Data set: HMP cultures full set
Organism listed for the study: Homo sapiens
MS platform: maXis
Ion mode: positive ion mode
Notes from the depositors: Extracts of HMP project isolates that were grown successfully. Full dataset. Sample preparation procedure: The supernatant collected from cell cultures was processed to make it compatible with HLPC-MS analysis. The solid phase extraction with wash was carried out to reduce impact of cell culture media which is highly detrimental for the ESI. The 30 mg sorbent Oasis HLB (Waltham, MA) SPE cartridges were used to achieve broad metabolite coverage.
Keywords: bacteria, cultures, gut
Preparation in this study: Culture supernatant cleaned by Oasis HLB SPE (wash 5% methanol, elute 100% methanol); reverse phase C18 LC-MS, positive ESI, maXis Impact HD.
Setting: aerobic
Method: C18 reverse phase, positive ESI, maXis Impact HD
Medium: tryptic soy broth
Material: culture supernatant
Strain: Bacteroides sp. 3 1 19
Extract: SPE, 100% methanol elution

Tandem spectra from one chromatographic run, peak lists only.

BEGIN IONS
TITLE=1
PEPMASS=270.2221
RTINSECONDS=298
83.0454 13
97.0666 19
117.9507 13
168.8580 5
176.9883 13
183.1115 7
184.9870 10
186.8804 7
189.1595 5
228.2893 5
230.8043 7
233.1412 9
242.9210 10
270.2251 100
END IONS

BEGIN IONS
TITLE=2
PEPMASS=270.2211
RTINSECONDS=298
83.0456 8
98.0560 11
138.9612 11
147.0560 9
148.9573 8
158.9755 8
178.0180 6
187.9676 6
210.8266 7
222.9722 9
230.8151 14
233.1015 7
240.8992 7
246.9712 8
253.1298 5
260.9282 8
264.9347 12
270.2216 100
END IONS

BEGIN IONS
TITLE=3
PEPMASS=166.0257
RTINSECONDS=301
84.9231 7
102.9288 2
103.0116 9
107.0061 7
120.0330 100
121.0385 13
125.9387 4
130.9974 8
143.9368 4
148.9570 2
149.0085 4
166.0248 21
END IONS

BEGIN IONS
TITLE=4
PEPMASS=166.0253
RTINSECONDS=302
84.9228 12
91.0139 7
102.9265 5
120.0338 100
121.0386 17
125.9366 9
137.9674 5
139.0368 6
139.9966 7
143.8981 3
143.9383 5
146.9755 9
149.0040 4
166.0257 15
END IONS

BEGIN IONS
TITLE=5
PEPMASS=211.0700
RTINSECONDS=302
84.9243 2
86.0582 15
97.0593 3
98.0190 3
110.0263 3
111.9812 3
114.0473 7
125.0207 2
128.0231 4
130.9433 3
135.9797 4
138.0772 3
140.0445 2
154.0151 7
155.0982 2
164.0547 3
166.0600 5
166.9587 3
166.9786 3
167.0562 2
169.0519 5
181.0092 5
183.0849 5
186.9195 4
192.0688 2
211.0692 100
END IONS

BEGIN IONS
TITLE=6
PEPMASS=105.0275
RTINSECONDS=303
79.0177 11
105.0271 100
END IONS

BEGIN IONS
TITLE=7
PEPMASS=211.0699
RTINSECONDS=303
86.0597 6
114.0485 22
138.0750 11
141.9212 7
141.9586 8
183.0840 23
185.8535 7
188.8973 6
192.0338 7
194.0184 5
211.0722 100
END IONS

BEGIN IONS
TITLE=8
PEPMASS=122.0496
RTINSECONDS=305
79.0211 5
105.0274 100
106.0299 11
122.0493 23
END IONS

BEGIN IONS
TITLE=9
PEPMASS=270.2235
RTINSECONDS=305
84.9235 6
85.0625 20
98.9322 3
127.0117 5
138.8555 4
140.0878 4
161.9490 6
175.9136 7
188.0754 6
209.0059 5
227.0136 9
227.8762 8
250.9819 4
251.7914 6
251.8399 3
253.1375 9
259.9291 6
270.2256 100
END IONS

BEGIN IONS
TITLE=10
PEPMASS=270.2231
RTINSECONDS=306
85.0647 12
99.0754 2
100.0764 3
113.0873 3
124.9483 3
127.0986 4
129.0508 3
157.8446 2
166.9610 3
168.9664 4
172.9649 4
190.9797 2
191.9825 2
205.9348 3
211.0773 2
226.0413 2
229.0447 2
235.9523 3
248.0014 2
254.1644 2
267.7497 1
270.2237 100
END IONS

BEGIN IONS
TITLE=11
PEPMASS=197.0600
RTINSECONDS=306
82.0285 7
98.9685 8
99.0188 10
112.0452 7
120.0371 5
124.0639 20
139.9375 6
143.9232 9
149.9478 12
154.0169 20
161.9475 7
169.0759 11
172.9370 12
185.8095 8
197.0605 100
END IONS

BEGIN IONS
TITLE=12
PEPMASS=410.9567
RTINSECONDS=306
89.0237 9
153.9654 7
210.9436 10
233.0273 10
236.8694 6
244.0393 6
254.9708 7
271.8771 10
280.0852 5
299.0204 9
304.9356 9
306.8322 5
307.8839 6
326.7863 9
340.9084 8
341.8827 7
342.1457 9
364.9680 8
369.0050 4
391.8362 7
410.9541 100
END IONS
